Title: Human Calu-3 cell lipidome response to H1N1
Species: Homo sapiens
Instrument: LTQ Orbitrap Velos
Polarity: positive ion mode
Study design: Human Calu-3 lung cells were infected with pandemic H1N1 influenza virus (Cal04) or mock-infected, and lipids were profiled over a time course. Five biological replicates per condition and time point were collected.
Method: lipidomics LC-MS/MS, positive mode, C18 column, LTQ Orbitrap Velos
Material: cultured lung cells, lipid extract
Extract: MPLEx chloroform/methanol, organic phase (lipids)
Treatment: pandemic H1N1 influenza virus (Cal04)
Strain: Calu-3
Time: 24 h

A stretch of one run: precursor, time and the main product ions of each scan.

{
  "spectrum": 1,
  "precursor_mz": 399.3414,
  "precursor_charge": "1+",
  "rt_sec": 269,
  "mzs": [111.0717,128.9730,199.0698,227.1241,255.1283,269.1807,273.2049,299.1135,339.1886,341.2497,354.8869,367.3875,381.3109,382.2798],
  "intensities": [38,150,82,44,999,45,280,725,39,43,39,43,252,60]
}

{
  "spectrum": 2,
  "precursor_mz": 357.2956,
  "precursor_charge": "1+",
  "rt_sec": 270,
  "mzs": [105.0323,115.0374,128.9515,190.1454,227.9218,254.2111,263.0621,267.9638,287.0010,298.8403,316.8535,317.8583,323.0135,326.8477],
  "intensities": [31,367,30,25,98,42,38,304,38,49,999,45,29,172]
}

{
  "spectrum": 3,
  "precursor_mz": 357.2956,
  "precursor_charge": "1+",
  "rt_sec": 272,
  "mzs": [113.1517,114.9844,132.9471,227.1174,245.1075,254.1974,257.0460,295.1242,297.0660,299.2647,321.1454,327.0595,339.0005,339.8868],
  "intensities": [83,299,178,112,999,26,55,26,27,109,23,44,114,53]
}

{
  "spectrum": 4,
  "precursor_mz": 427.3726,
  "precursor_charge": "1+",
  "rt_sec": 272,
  "mzs": [101.0584,111.0426,129.0529,136.0598,147.0633,154.8457,187.1031,269.2082,329.1274,343.4196],
  "intensities": [540,999,682,120,75,24,22,49,21,23]
}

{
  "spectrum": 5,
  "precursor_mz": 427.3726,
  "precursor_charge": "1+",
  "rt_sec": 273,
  "mzs": [111.0437,129.0538,141.1188,269.1212,287.1761,409.1290,410.1594],
  "intensities": [50,112,25,999,255,53,63]
}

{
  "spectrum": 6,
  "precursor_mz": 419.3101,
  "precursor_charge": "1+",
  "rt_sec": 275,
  "mzs": [85.1063,127.0885,149.0711,274.0023,275.1998,293.2115,297.1982,334.1724,335.1271,356.0451,359.1307,375.1277,401.1929,402.2110],
  "intensities": [42,536,88,38,999,331,71,52,48,58,44,40,191,131]
}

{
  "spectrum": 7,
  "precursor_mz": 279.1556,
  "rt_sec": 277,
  "mzs": [133.0914,149.0042,166.1820,166.9702,204.9895,205.7739,218.8499,223.1075,233.1640,234.9649,243.1750,251.1698,261.1171,262.2644],
  "intensities": [33,173,58,151,999,28,44,27,53,47,82,24,481,30]
}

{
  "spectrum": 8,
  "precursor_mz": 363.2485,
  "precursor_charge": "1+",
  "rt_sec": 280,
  "mzs": [149.0414,213.1295,243.2703,245.1682,247.0598,265.1369,278.2794,303.0014,304.2050,305.1041,319.9750,344.9961,345.9139],
  "intensities": [173,69,25,43,999,186,29,23,21,226,21,163,61]
}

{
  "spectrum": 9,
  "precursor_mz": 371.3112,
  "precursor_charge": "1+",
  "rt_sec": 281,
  "mzs": [101.0585,111.0426,115.8734,128.9516,129.0529,133.0851,138.9910,147.0637,195.0328,219.0549,268.2593,285.0034,329.0831,361.9553],
  "intensities": [366,999,52,66,801,68,145,121,150,58,76,56,63,149]
}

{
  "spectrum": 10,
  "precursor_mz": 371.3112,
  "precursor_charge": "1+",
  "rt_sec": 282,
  "mzs": [111.0438,128.9760,147.0201,241.1419,259.1444,325.2691,353.1344,354.2867,355.0776],
  "intensities": [30,191,191,290,999,26,106,88,150]
}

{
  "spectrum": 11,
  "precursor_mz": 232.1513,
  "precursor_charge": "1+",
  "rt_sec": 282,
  "mzs": [98.0596,100.9791,107.0689,109.0039,146.0576,166.8988,170.1149,170.9935,173.0962,174.1252,200.1090,214.1767],
  "intensities": [77,63,855,107,126,61,999,120,75,455,71,355]
}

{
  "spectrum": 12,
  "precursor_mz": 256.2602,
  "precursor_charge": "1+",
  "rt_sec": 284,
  "mzs": [159.0422,184.1778,196.1195,197.1123,200.0730,210.1185,213.1508,214.1251,215.1914,220.1873,221.1333,224.1412,238.1990,239.1401],
  "intensities": [999,33,49,66,43,55,56,32,74,135,122,33,390,611]
}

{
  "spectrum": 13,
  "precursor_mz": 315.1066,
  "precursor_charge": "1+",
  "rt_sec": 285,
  "mzs": [117.0402,149.0652,150.9455,187.1787,201.1475,226.0719,227.0654,238.9791,241.1841,257.2137,269.1523,271.2322,297.2087,298.0833],
  "intensities": [415,110,242,185,106,95,130,100,437,148,153,136,999,424]
}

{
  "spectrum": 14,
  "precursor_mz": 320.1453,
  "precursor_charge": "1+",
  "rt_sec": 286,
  "mzs": [105.0686,114.0899,123.0424,124.0740,127.0849,133.0630,142.0843,152.1049,168.0746,179.0676,238.1518,250.1514,292.1502,320.1448],
  "intensities": [68,91,33,999,103,922,115,132,26,679,30,951,796,257]
}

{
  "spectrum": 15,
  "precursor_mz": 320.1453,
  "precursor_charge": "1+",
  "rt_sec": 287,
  "mzs": [114.1111,133.0043,170.1476,179.0376,250.1349,288.1592,292.1434,302.1500,303.1027],
  "intensities": [120,343,20,787,999,31,821,25,43]
}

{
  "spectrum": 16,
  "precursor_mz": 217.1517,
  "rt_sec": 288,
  "mzs": [99.0792,103.0489,111.0427,114.1263,117.0644,125.0945,142.1208,155.0681,157.1201,168.0997,173.0785,175.9827,185.1258,217.1516],
  "intensities": [24,23,18,51,20,32,250,69,79,34,51,16,47,999]
}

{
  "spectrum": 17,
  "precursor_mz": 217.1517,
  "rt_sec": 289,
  "mzs": [85.0329,87.1026,103.0780,129.0732,142.1294,154.9598,157.1103,158.0306,167.9956,173.1335,176.0079,185.0860,189.1147,199.1005],
  "intensities": [208,337,237,100,999,260,354,164,235,215,958,465,144,873]
}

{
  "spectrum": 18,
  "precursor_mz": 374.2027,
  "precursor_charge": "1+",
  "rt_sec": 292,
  "mzs": [274.0782,286.1410,304.1067,356.1724,357.1434],
  "intensities": [35,221,749,999,128]
}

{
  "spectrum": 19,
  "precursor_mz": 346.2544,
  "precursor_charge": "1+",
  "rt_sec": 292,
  "mzs": [213.1451,227.1607,346.2539],
  "intensities": [134,999,606]
}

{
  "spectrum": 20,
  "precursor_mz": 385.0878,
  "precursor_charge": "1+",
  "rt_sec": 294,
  "mzs": [241.2184,255.1502,259.2491,273.1776,311.1544,322.0537,325.0061,326.0494,327.1096,335.3435,340.8717,358.0274,367.3466,368.4075],
  "intensities": [90,271,99,103,120,86,119,106,156,86,244,83,999,153]
}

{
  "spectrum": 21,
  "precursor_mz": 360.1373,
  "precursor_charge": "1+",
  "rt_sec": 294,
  "mzs": [136.0714,208.1420,240.1322,241.1776,247.0541,250.1501,252.1307,269.9626,270.2023,271.9617,290.1037,319.8538,320.8500,330.8458],
  "intensities": [337,28,28,63,999,37,66,67,41,24,707,27,272,67]
}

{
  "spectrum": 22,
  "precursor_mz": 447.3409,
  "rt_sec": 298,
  "mzs": [99.1358,141.1155,289.1815,307.2268,345.3983,348.9666,384.7034,389.2044,404.0703,404.7959,415.2239,429.2016,430.2180,431.1736],
  "intensities": [155,713,999,694,87,88,91,214,85,113,82,297,377,399]
}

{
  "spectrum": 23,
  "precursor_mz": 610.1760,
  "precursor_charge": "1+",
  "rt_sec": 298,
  "mzs": [149.0427,167.0531,221.0811,225.0396,239.0913,266.9943,281.0471,285.0059,299.0575,344.9725,355.0652,400.9783,415.0316,418.9888],
  "intensities": [219,29,318,24,138,35,152,298,172,42,999,142,107,77]
}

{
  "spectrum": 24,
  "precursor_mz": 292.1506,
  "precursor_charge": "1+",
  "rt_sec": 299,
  "mzs": [124.0740,128.9519,142.0845,227.9228,251.9221,261.0373,262.0698,292.1500],
  "intensities": [999,21,68,37,25,36,55,229]
}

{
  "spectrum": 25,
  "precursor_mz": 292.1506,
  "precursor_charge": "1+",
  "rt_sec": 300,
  "mzs": [123.9934,128.9278,191.1719,192.1097,229.9507,246.1392,247.1143,251.2444,260.9541,262.0750,264.2458,266.0193,274.1728,275.1661],
  "intensities": [999,79,57,50,52,42,240,41,67,70,103,49,118,206]
}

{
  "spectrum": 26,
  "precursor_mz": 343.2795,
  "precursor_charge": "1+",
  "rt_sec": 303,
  "mzs": [101.0069,119.0858,199.1129,231.0719,240.1308,240.8636,243.1028,251.2655,269.1877,285.1456,299.1105,302.8813,325.1597,326.0946],
  "intensities": [166,247,104,999,839,122,483,94,159,118,200,104,437,232]
}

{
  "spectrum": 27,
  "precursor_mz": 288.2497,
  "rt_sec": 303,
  "mzs": [106.0848,177.0647,178.0681,227.1971,229.1397,256.0563,265.9376,270.1084,270.2385,288.2493],
  "intensities": [999,72,261,278,127,22,31,47,48,520]
}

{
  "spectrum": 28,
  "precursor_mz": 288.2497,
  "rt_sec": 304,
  "mzs": [88.1247,106.0385,178.0162,211.0758,225.1425,226.2786,227.1468,229.1690,250.1303,252.1819,252.9835,256.1750,270.2160,271.1715],
  "intensities": [154,999,249,39,59,43,319,268,62,54,56,207,533,265]
}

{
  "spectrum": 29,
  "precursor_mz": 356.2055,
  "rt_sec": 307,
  "mzs": [127.0851,152.1050,163.0130,188.0809,227.9231,250.1516,267.9644,274.1281,286.1280,316.8540,320.2292,326.8491,356.2053],
  "intensities": [44,29,24,29,20,999,55,58,832,194,31,40,962]
}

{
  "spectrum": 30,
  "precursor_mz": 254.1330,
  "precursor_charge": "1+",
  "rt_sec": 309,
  "mzs": [123.0755,140.1802,141.0704,172.1188,178.1628,194.1220,195.0979,209.2163,210.1363,212.9188,218.1960,222.1413,236.1946,237.0571],
  "intensities": [65,56,60,46,67,153,172,84,73,66,240,115,999,449]
}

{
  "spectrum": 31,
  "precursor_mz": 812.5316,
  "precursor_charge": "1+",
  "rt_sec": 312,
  "mzs": [207.9998,454.2156,528.2788,605.6213,627.5535,675.5721,700.4741,714.7180,725.6375,742.0197,754.3898,780.5273,784.2290,794.3613],
  "intensities": [730,117,106,378,999,55,61,519,847,182,58,72,69,78]
}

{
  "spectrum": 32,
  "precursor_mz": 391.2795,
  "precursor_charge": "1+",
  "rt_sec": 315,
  "mzs": [71.0687,113.1047,148.9647,166.9809,261.0233,275.0672,279.0564,373.1461],
  "intensities": [56,243,784,198,254,21,999,63]
}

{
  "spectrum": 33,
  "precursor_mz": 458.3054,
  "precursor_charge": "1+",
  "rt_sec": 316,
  "mzs": [171.0991,185.1145,199.1298,213.1453,227.1604,458.3048],
  "intensities": [150,953,999,203,21,423]
}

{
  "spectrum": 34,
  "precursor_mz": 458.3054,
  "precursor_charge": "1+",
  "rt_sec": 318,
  "mzs": [171.1525,185.0422,186.0602,199.0686,213.1944,260.1320,345.0206,384.0372,385.2950,398.1107,413.6709,423.2223,440.2429,441.3087],
  "intensities": [116,600,46,999,165,46,53,40,40,56,46,58,147,226]
}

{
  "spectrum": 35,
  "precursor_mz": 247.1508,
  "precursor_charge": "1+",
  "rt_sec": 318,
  "mzs": [95.0835,128.9521,135.1163,136.0599,149.1299,162.9264,177.0058,187.1439,189.1246,190.0258,205.1192,223.8882,229.0976,229.1559],
  "intensities": [192,468,201,974,325,202,594,231,207,358,227,289,999,308]
}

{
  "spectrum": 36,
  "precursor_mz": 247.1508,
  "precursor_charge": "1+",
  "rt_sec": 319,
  "mzs": [95.0970,113.0942,145.0879,165.2066,169.1590,189.1376,201.0709,203.1839,204.0116,205.1714,206.1129,217.1638,229.1298,230.1110],
  "intensities": [107,999,71,110,68,373,183,121,59,89,85,60,646,273]
}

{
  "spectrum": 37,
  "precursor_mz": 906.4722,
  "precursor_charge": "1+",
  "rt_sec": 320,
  "mzs": [340.9923,354.9553,429.0740,587.2681,653.3981,671.4098,689.4181,707.4744,725.5353,743.3740,818.2328,844.4138,888.5491,890.1586],
  "intensities": [38,66,100,44,52,40,41,71,126,999,41,40,139,41]
}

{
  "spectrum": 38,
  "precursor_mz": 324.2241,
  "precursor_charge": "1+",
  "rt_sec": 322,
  "mzs": [99.0793,113.0695,130.0957,142.0956,186.0847,193.1307,195.1465,210.1570,212.1727,254.1464,256.1617,264.9839,306.2499,324.2256],
  "intensities": [73,334,89,999,755,111,102,694,760,973,89,60,99,413]
}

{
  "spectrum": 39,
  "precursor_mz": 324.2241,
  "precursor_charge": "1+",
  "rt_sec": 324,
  "mzs": [142.1344,186.0450,210.1446,212.1011,227.0594,254.0870,255.1573,256.1129,280.2364,306.3018,307.2615],
  "intensities": [36,101,170,895,34,999,20,267,71,166,33]
}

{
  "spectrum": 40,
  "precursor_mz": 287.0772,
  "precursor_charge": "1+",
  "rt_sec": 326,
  "mzs": [117.0840,171.1617,177.1054,193.1176,206.1203,222.9677,227.0113,241.1219,245.1924,251.0298,255.0211,269.2254,270.0836,271.0888],
  "intensities": [33,79,999,50,31,95,84,56,35,45,116,329,60,49]
}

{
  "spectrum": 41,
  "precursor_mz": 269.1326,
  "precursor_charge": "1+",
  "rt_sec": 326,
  "mzs": [156.0746,171.0740,188.1002,200.1000,229.9203,238.1515,239.9156,269.1323],
  "intensities": [32,80,33,999,198,21,59,128]
}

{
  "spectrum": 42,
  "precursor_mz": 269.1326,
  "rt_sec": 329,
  "mzs": [95.0845,109.0998,128.9521,135.1147,179.0330,181.0305,197.1120,211.9095,227.9220,228.9261,229.9205,239.9158,251.1970,269.1323],
  "intensities": [22,15,16,16,20,16,35,28,15,17,379,106,41,999]
}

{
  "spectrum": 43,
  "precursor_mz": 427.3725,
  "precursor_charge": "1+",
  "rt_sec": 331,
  "mzs": [101.0584,111.0425,128.9507,129.0529,136.0594,138.9687,147.0630,164.9192,249.2039,269.2077,276.9838,277.9839,318.8514,338.2191],
  "intensities": [479,999,26,649,40,22,59,29,23,59,67,43,39,30]
}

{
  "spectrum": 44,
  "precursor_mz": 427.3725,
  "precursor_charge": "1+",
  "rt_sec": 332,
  "mzs": [111.0356,128.9817,251.2808,269.1289,287.2451,409.1822,410.2605],
  "intensities": [30,143,23,999,249,46,44]
}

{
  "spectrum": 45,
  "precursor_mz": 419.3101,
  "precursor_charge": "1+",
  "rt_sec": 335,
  "mzs": [127.0637,149.0693,275.0818,293.2137,297.1382,300.2554,334.8733,358.9428,360.1157,361.2426,383.4256,387.3074,401.3238,402.2009],
  "intensities": [397,123,999,380,74,64,94,146,69,82,85,100,278,80]
}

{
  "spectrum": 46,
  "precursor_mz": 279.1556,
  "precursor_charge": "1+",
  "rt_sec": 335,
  "mzs": [95.0845,105.0326,109.0999,120.9644,133.0266,135.0790,135.1146,149.0214,159.0777,201.0450,219.0543,233.0921,255.9096,261.0883],
  "intensities": [385,339,392,722,325,262,342,999,261,241,273,233,252,607]
}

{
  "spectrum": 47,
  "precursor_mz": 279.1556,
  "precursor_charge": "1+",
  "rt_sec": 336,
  "mzs": [148.9541,167.0741,179.1487,203.1384,204.9785,209.1489,219.0775,221.1114,233.1318,235.0989,235.9927,243.1464,251.1269,261.0843],
  "intensities": [195,110,48,67,999,43,77,54,48,54,57,45,57,425]
}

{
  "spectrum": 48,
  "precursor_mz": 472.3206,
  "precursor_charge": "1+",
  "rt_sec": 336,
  "mzs": [109.0997,171.0990,185.1145,199.1299,213.1452,227.1608,472.3200],
  "intensities": [29,25,148,999,151,25,58]
}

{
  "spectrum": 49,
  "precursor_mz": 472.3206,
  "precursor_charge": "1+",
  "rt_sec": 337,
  "mzs": [171.0963,185.1154,199.0519,200.1256,212.9890,227.1158,274.1262,387.0058,414.2800,437.0033,454.0316,455.1893,463.8765],
  "intensities": [30,101,999,32,193,26,24,36,22,23,67,153,60]
}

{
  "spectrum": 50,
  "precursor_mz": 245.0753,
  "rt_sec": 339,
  "mzs": [133.1040,140.0898,171.0878,183.0797,184.1641,185.0610,199.2472,201.1494,203.0979,209.1214,213.1343,217.1312,227.1584,228.0930],
  "intensities": [283,134,158,178,118,512,200,153,191,191,305,198,999,212]
}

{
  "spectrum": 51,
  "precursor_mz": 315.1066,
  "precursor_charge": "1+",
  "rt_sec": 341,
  "mzs": [117.0069,143.1158,160.0657,167.0462,179.0367,187.1461,204.8550,212.2051,213.2339,241.1231,255.0674,257.1092,297.1245,298.2557],
  "intensities": [357,79,83,127,233,275,82,93,147,95,113,106,999,159]
}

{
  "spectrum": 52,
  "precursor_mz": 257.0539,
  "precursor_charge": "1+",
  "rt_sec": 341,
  "mzs": [117.0682,131.0474,131.0838,144.0549,159.0782,257.0531],
  "intensities": [33,83,237,27,999,137]
}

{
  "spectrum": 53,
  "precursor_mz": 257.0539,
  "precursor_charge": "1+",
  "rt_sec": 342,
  "mzs": [131.0173,159.0422,197.1073,211.1893,239.2103,240.2143],
  "intensities": [38,999,24,23,110,25]
}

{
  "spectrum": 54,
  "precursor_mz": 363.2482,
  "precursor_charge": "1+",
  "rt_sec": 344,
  "mzs": [99.1220,149.0031,221.2089,233.0355,244.2784,247.0217,265.1837,276.2965,303.1381,305.0016,327.4077,331.0387,345.1726,346.0687],
  "intensities": [276,218,25,21,41,999,164,34,47,49,37,21,224,193]
}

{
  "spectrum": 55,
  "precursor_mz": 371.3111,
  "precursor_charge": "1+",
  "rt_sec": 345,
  "mzs": [101.0584,106.8576,111.0426,116.9665,129.0528,138.9907,147.0632,195.0333,213.0511,244.9551,267.0646,268.2597,285.0066,361.9582],
  "intensities": [492,54,999,348,718,229,107,855,63,100,58,595,220,80]
}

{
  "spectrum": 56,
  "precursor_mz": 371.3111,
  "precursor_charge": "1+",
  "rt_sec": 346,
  "mzs": [111.1331,128.9737,146.9723,241.1789,259.1180,268.3243,311.0519,313.2767,328.8242,329.8851,353.2865,354.2699,355.0400],
  "intensities": [34,174,256,283,999,134,32,241,42,20,143,67,245]
}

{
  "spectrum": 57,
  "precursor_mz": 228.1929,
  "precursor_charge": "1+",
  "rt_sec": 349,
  "mzs": [109.0964,129.0200,137.1214,147.0637,155.0533,175.1714,193.0975,210.1188,211.1001],
  "intensities": [23,36,22,21,22,212,719,173,999]
}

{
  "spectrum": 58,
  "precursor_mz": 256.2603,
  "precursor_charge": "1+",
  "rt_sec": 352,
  "mzs": [83.0890,98.0936,159.0954,173.9807,196.0776,197.0880,210.1674,214.0800,214.9482,220.2155,224.1507,238.1511,239.1608,240.0516],
  "intensities": [65,63,62,281,96,108,78,119,178,140,179,999,622,79]
}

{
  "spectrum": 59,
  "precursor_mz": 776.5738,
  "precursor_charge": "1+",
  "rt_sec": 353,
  "mzs": [223.2476,491.2727,591.6470,685.1857,695.9929,702.3057,716.2360,717.3632,718.4373,732.4327,733.3981,740.3555,758.6217,759.6490],
  "intensities": [59,169,999,90,85,57,67,78,62,57,83,89,371,54]
}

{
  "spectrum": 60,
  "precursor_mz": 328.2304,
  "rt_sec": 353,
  "mzs": [98.9828,125.0415,167.1592,176.9317,197.2475,229.9203,260.8610,282.1192,300.1736,318.8512],
  "intensities": [999,246,172,194,199,622,249,212,449,769]
}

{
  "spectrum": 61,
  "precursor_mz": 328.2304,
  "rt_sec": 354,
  "mzs": [214.0909,250.9998,251.9484,252.9742,270.2856,282.1379,283.1579,284.0859,286.1605,287.1329,296.1377,306.8787,310.1309,311.2243],
  "intensities": [201,719,519,654,672,248,512,130,270,148,201,138,999,905]
}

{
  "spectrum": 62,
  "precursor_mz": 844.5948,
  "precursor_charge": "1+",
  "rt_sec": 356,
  "mzs": [620.0576,637.7361,659.6980,664.5472,747.9355,760.1926,781.4410,786.0576,791.2417,808.9281,817.5936,822.3274,826.5054,827.2402],
  "intensities": [53,58,999,50,65,56,56,75,53,54,52,76,184,195]
}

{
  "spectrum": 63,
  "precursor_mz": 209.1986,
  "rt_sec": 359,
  "mzs": [98.9991,119.1120,133.1385,135.0367,139.1134,151.1261,153.1489,163.1158,167.0405,167.9302,173.1076,181.1037,191.0999,191.9938],
  "intensities": [51,35,80,85,35,35,147,98,146,56,75,233,999,62]
}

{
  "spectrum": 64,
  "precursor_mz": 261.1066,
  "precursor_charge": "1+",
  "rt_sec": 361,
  "mzs": [147.1512,149.0534,155.0829,167.0746,183.0293,201.1231,215.2609,217.0062,219.1295,225.1831,229.1449,234.0463,243.2063,244.1711],
  "intensities": [120,84,125,62,161,251,83,86,117,74,327,89,999,174]
}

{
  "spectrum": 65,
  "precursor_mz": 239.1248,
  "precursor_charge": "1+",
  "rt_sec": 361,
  "mzs": [91.0532,95.0845,105.0322,109.1000,116.9667,119.0476,133.0838,161.0575,182.1512,193.1575,196.1669,221.0929,221.1505,229.9205],
  "intensities": [232,92,999,113,59,117,165,147,64,94,59,252,124,535]
}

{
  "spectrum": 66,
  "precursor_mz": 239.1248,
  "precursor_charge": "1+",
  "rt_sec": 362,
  "mzs": [105.0898,117.0629,133.0435,153.0644,162.9807,177.0099,179.1045,181.0743,183.0679,193.2352,203.1391,211.0905,221.1050,222.1532],
  "intensities": [53,42,120,48,999,61,48,46,48,59,121,69,782,40]
}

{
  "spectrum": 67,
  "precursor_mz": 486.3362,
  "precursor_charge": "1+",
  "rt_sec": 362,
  "mzs": [109.0999,185.1146,199.1300,213.1454,227.1608,241.1772],
  "intensities": [37,193,999,988,215,24]
}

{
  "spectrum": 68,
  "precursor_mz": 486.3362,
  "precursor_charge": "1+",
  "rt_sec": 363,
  "mzs": [185.0514,199.1011,213.0784,214.0865,227.1165,241.1542,423.2274,426.4163,428.2453,458.8473,468.3918,469.3456,477.1060,478.0059],
  "intensities": [197,999,963,47,273,52,62,69,89,41,216,178,72,50]
}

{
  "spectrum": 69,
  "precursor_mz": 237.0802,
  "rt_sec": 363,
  "mzs": [105.0323,116.9666,134.9769,152.9870,191.0831,195.0335,219.0775,227.9223,237.0780],
  "intensities": [27,630,103,23,22,999,36,38,97]
}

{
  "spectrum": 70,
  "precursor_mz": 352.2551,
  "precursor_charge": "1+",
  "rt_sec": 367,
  "mzs": [116.0691,156.0744,168.0742,171.0740,188.1003,195.1465,200.0999,206.1621,212.1001,230.1098,250.1512,270.1771,282.1773,352.2582],
  "intensities": [40,21,44,29,27,47,681,31,29,27,73,58,999,170]
}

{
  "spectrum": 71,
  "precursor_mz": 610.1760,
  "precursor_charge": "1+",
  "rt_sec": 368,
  "mzs": [147.0647,149.0427,167.0532,221.0809,239.0914,266.9950,281.0467,285.0056,299.0573,344.9724,355.0649,400.9790,415.0309,418.9897],
  "intensities": [20,185,28,291,109,43,143,257,185,37,999,104,100,61]
}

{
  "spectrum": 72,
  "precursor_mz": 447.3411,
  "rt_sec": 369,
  "mzs": [149.0214,189.0880,255.0530,273.0638,317.7776,356.8961,358.0585,358.8936,365.7769,371.1327,377.7223,385.0499,407.7825,417.7753],
  "intensities": [762,180,542,593,147,239,163,358,147,226,131,166,999,186]
}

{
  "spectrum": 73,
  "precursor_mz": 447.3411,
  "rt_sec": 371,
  "mzs": [85.1107,141.1201,255.1954,289.1948,307.1579,387.0830,389.2663,403.1386,405.0493,412.2833,429.2108,430.1701,431.1688,441.5194],
  "intensities": [159,500,126,999,463,255,387,115,123,98,731,268,599,105]
}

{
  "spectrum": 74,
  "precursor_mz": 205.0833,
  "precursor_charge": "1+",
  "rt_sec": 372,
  "mzs": [95.0581,111.0476,129.0946,133.0459,143.1153,149.0912,161.0529,163.1426,164.0416,177.1694,187.1545,188.1499],
  "intensities": [141,53,50,999,36,189,69,150,379,123,479,330]
}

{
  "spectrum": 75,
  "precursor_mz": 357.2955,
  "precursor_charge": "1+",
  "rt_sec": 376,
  "mzs": [115.0374,127.0849,152.1044,153.1079,227.0432,227.9220,244.0565,251.1552,267.9639,286.1277,287.0024,287.1299,316.8538,326.8476],
  "intensities": [416,61,73,72,57,200,142,126,295,81,65,142,999,195]
}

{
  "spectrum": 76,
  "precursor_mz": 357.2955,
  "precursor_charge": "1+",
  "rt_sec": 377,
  "mzs": [113.1196,114.9889,132.9839,227.0524,244.1911,245.1508,251.1797,286.1072,287.0848,288.0946,297.0045,339.1361,340.1196,341.0839],
  "intensities": [69,432,211,219,86,999,48,65,152,79,63,213,70,86]
}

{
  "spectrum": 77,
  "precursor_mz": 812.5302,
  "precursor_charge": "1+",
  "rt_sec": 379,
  "mzs": [207.8629,454.2181,492.1726,548.5426,605.5742,606.3885,627.6249,714.5630,715.4004,725.5104,794.5325,795.4891,803.0699,806.5747],
  "intensities": [606,120,55,41,759,35,781,490,72,999,34,93,36,35]
}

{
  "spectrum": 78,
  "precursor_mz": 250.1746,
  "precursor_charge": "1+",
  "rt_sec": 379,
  "mzs": [95.0480,138.9909,152.1050,153.0677,164.9177,175.0126,204.1337,223.9738,227.9218,228.9978,232.1653,233.0329,241.9840,250.1743],
  "intensities": [40,28,49,120,20,28,21,79,98,22,22,73,313,999]
}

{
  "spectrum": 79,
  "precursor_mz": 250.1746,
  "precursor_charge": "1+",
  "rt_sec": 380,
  "mzs": [125.0245,155.1389,178.1449,190.1675,194.1790,204.1447,205.2140,206.0786,208.7962,218.1790,222.2429,223.0876,232.1328,233.1229],
  "intensities": [140,130,156,382,163,155,219,555,682,136,321,268,969,999]
}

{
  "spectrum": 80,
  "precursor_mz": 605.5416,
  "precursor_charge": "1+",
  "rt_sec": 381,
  "mzs": [95.0843,97.0999,109.0998,111.1154,121.0995,123.1152,135.1152,137.1303,149.1302,151.1443,247.2393,265.2492,267.2646,605.5416],
  "intensities": [349,238,336,122,210,145,200,49,90,46,76,184,60,999]
}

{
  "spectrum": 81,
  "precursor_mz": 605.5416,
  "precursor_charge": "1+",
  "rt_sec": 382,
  "mzs": [415.2631,531.6473,544.9558,546.0186,547.4579,552.1836,565.1229,569.3040,570.4501,571.3990,576.3459,587.0443,588.2756,596.4285],
  "intensities": [82,117,115,230,80,113,99,127,464,96,142,342,999,110]
}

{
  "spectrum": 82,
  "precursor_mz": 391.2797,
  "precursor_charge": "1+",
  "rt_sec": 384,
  "mzs": [113.0443,148.9178,167.0283,260.9995,279.0539,373.1219,374.0904],
  "intensities": [293,732,185,253,999,51,23]
}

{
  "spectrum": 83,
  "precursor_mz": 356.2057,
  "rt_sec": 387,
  "mzs": [127.0849,150.0891,152.1049,154.0953,168.0744,204.0504,206.1622,238.1516,250.1514,267.9641,286.1277,316.8540,326.8483,356.2051],
  "intensities": [340,22,472,83,118,103,84,73,702,23,999,83,21,125]
}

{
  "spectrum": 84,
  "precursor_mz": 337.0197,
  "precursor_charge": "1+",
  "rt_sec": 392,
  "mzs": [163.0091,203.1348,227.1040,238.1974,263.0259,277.0870,279.1284,291.3543,295.8104,301.1973,304.2129,318.6897,319.3055,320.2221],
  "intensities": [399,255,241,158,218,209,177,315,101,138,119,268,999,177]
}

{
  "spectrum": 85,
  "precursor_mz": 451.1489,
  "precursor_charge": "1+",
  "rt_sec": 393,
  "mzs": [165.0285,260.9893,261.9906,262.9933,321.0245,331.1255,338.0226,339.0238,377.0862,387.1880,394.0837,395.0878,433.1462,451.1489],
  "intensities": [113,70,56,113,47,595,191,476,269,288,200,999,254,304]
}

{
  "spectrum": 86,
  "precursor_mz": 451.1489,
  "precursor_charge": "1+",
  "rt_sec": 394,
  "mzs": [331.1649,387.1775,393.1612,394.0240,395.0609,433.1619],
  "intensities": [33,87,42,228,999,140]
}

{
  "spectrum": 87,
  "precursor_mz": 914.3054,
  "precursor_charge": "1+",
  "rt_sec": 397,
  "mzs": [466.1460,739.4392,763.1798,784.6122,825.6058,827.5975,829.3668,851.2479,852.2863,854.4510,870.5731,883.6969,891.9554,896.4852],
  "intensities": [363,503,352,344,414,948,467,327,389,617,416,597,760,999]
}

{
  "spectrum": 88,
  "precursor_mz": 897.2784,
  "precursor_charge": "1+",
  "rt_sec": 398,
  "mzs": [207.9532,393.2274,586.3516,613.1484,689.6940,712.8702,757.3794,809.2188,810.6644,861.4230,874.1743,878.6970,879.5936,888.3475],
  "intensities": [607,348,513,542,655,640,496,408,326,475,359,375,999,620]
}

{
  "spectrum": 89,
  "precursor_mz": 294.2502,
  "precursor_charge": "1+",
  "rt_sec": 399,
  "mzs": [113.0695,142.0955,154.0953,195.1463,224.1725,277.0738,294.2502],
  "intensities": [30,99,936,425,372,48,999]
}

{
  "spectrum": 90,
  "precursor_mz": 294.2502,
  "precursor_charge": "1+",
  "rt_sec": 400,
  "mzs": [142.1299,154.1122,155.1085,195.2320,212.1037,224.1471,238.1046,276.0847,277.1635],
  "intensities": [37,275,23,75,23,999,25,78,77]
}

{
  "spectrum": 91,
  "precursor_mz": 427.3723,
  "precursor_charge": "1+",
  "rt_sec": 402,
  "mzs": [96.0447,101.0584,111.0426,129.0529,136.0598,147.0628,163.8633,163.9422,175.9756,189.2346,234.1074,269.2073,318.8515,344.1187],
  "intensities": [24,564,999,620,77,75,24,25,29,25,25,52,32,26]
}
